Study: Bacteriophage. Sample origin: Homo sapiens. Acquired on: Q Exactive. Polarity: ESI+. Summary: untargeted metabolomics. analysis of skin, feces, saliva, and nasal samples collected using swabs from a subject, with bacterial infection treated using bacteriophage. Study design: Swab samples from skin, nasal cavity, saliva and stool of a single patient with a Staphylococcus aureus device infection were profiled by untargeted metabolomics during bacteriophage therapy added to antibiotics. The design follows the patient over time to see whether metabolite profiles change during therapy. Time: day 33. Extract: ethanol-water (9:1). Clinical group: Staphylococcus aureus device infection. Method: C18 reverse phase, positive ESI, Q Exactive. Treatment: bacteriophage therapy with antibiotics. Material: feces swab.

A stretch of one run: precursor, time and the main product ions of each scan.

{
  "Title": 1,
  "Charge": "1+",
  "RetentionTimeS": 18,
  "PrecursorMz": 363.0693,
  "moz": [143.0188, 161.0293, 173.0294, 189.0092, 203.0236, 205.0054, 215.0241, 219.0194, 228.0221, 229.0050, 231.0017, 233.0358, 237.0315, 241.0048, 243.0198, 244.0200, 245.0333, 247.0155, 255.0199, 255.1328, 257.0362, 259.0151, 261.0311, 261.0724, 269.0347, 271.0142, 273.0055, 273.0311, 273.1438, 275.0483, 287.0480, 289.0267, 299.0466, 303.0403, 317.0564, 363.0684],
  "I": [274, 231, 337, 289, 319, 260, 681, 643, 305, 1236, 426, 776, 472, 957, 1944, 283, 263, 261, 646, 211, 2126, 526, 6176, 254, 1372, 234, 229, 2095, 939, 1074, 339, 368, 348, 299, 399, 9999]
}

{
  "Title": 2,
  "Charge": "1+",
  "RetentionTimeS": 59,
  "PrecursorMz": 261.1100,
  "moz": [86.0965, 130.0867, 132.1021, 197.0498, 215.0588, 215.2503, 233.0701, 243.0554, 261.1096],
  "I": [1681, 645, 1633, 584, 2138, 563, 1062, 657, 9999]
}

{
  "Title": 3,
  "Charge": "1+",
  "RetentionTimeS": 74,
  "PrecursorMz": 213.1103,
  "moz": [70.0658, 88.0762, 107.0496, 111.0805, 125.0604, 135.0444, 149.0597, 151.0397, 165.0555, 167.0347, 167.0709, 195.0665, 195.1011, 213.1096],
  "I": [1369, 600, 928, 776, 950, 574, 808, 1345, 1410, 1114, 2197, 1243, 1573, 9999]
}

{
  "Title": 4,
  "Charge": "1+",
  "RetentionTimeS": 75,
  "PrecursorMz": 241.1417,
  "moz": [95.0490, 129.0181, 223.0946, 241.1411],
  "I": [525, 428, 1586, 9999]
}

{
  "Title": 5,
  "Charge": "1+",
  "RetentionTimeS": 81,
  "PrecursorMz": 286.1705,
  "moz": [244.9747, 258.0707, 268.1598, 286.1707],
  "I": [1651, 706, 1008, 9999]
}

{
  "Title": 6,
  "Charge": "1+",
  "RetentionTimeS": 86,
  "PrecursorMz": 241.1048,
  "moz": [70.0655, 115.8736, 181.0860, 223.0938, 241.1053],
  "I": [733, 648, 590, 1304, 9999]
}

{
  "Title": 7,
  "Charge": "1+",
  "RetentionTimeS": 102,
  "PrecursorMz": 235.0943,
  "moz": [77.9818, 96.0884, 217.0372, 224.0968, 235.0945],
  "I": [469, 546, 1024, 580, 9999]
}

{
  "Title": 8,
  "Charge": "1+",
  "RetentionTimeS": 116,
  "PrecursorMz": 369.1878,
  "moz": [52.9351, 57.9200, 103.8617, 369.1891],
  "I": [487, 551, 549, 9999]
}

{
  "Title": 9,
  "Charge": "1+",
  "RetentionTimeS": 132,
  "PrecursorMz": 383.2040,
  "moz": [70.0655, 86.0969, 173.0926, 183.1497, 356.2963, 383.2047],
  "I": [881, 538, 541, 1058, 543, 9999]
}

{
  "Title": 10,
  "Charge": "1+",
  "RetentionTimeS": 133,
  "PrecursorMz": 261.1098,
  "moz": [95.0855, 120.0810, 123.0806, 159.1017, 196.8887, 215.0599, 243.0550, 261.1084],
  "I": [811, 480, 415, 449, 449, 463, 446, 9999]
}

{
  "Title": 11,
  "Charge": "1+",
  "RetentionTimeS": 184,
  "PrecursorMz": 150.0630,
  "moz": [95.0489, 96.0523, 105.0334, 106.0366, 150.0628],
  "I": [90, 165, 2116, 7187, 9999]
}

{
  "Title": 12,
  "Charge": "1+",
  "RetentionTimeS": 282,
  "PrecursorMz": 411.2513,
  "moz": [67.0546, 69.0704, 81.0702, 83.0860, 93.0700, 95.0856, 97.1011, 99.0442, 105.0698, 107.0488, 107.0857, 109.0652, 109.1014, 111.0450, 119.0860, 121.1015, 123.1165, 125.0962, 133.0663, 133.1014, 135.1179, 137.0967, 145.1015, 147.1176, 149.0958, 149.1328, 151.1114, 159.1167, 171.1166, 187.1485, 191.1063, 227.1810, 252.1316, 285.1865, 353.2528, 411.2476],
  "I": [829, 595, 1471, 544, 585, 1302, 951, 821, 522, 588, 1431, 561, 1249, 541, 607, 674, 719, 782, 682, 962, 654, 615, 1189, 699, 608, 1079, 752, 617, 496, 514, 668, 709, 621, 609, 574, 9999]
}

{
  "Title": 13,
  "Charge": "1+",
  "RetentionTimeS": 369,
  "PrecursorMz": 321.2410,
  "moz": [67.0547, 81.0703, 95.0855, 107.0853, 109.1012, 123.1176, 160.0854, 292.0974, 307.0839, 321.2389],
  "I": [491, 847, 995, 434, 1023, 429, 379, 1295, 950, 9999]
}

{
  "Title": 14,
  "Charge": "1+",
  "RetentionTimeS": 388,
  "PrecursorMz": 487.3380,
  "moz": [57.0704, 62.0250, 81.0703, 95.0859, 109.1017, 121.1011, 133.1010, 147.1167, 219.1384, 350.7664, 378.3975, 469.3280, 487.3417],
  "I": [1389, 556, 743, 821, 1016, 777, 709, 662, 1048, 597, 684, 869, 9999]
}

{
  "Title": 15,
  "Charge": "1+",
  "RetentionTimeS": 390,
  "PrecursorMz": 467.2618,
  "moz": [57.0704, 71.0858, 81.0701, 83.0858, 85.1013, 95.0855, 97.0650, 97.1014, 109.1013, 121.1013, 316.3196, 379.3343, 467.2610],
  "I": [863, 641, 1456, 564, 491, 1383, 590, 538, 803, 534, 570, 693, 9999]
}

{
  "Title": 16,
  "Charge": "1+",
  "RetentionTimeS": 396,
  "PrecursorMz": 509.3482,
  "moz": [53.0132, 57.0705, 68.9011, 74.9067, 80.1100, 89.0596, 95.0855, 107.0853, 109.1020, 133.0856, 142.9386, 164.9560, 509.3434],
  "I": [381, 1092, 408, 388, 359, 1076, 654, 428, 506, 613, 692, 450, 9999]
}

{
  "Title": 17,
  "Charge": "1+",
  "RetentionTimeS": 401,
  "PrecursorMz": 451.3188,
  "moz": [55.0548, 57.0704, 67.0547, 69.0703, 71.0859, 81.0701, 83.0857, 85.1012, 93.0704, 95.0858, 97.0649, 97.1014, 107.0859, 109.1013, 119.0852, 121.1011, 137.9350, 143.0705, 149.1333, 187.1477, 201.1645, 283.2642, 284.2665, 329.1808, 391.3336, 433.3705, 451.3161],
  "I": [407, 726, 501, 636, 550, 959, 405, 436, 637, 1283, 414, 521, 1017, 1199, 524, 648, 366, 802, 500, 423, 493, 449, 616, 414, 499, 597, 9999]
}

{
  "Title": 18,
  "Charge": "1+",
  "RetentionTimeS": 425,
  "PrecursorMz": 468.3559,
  "moz": [57.0704, 71.0859, 81.0702, 83.0858, 95.0858, 109.1018, 123.1174, 186.0654, 288.1491, 305.2804, 314.9685, 391.7613, 406.8797, 468.3582],
  "I": [558, 840, 840, 691, 558, 698, 554, 1059, 611, 1246, 553, 565, 555, 9999]
}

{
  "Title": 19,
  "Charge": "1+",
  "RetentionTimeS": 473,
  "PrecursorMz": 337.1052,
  "moz": [91.9082, 98.8778, 159.8674, 322.1040, 337.1004],
  "I": [604, 677, 702, 1077, 9999]
}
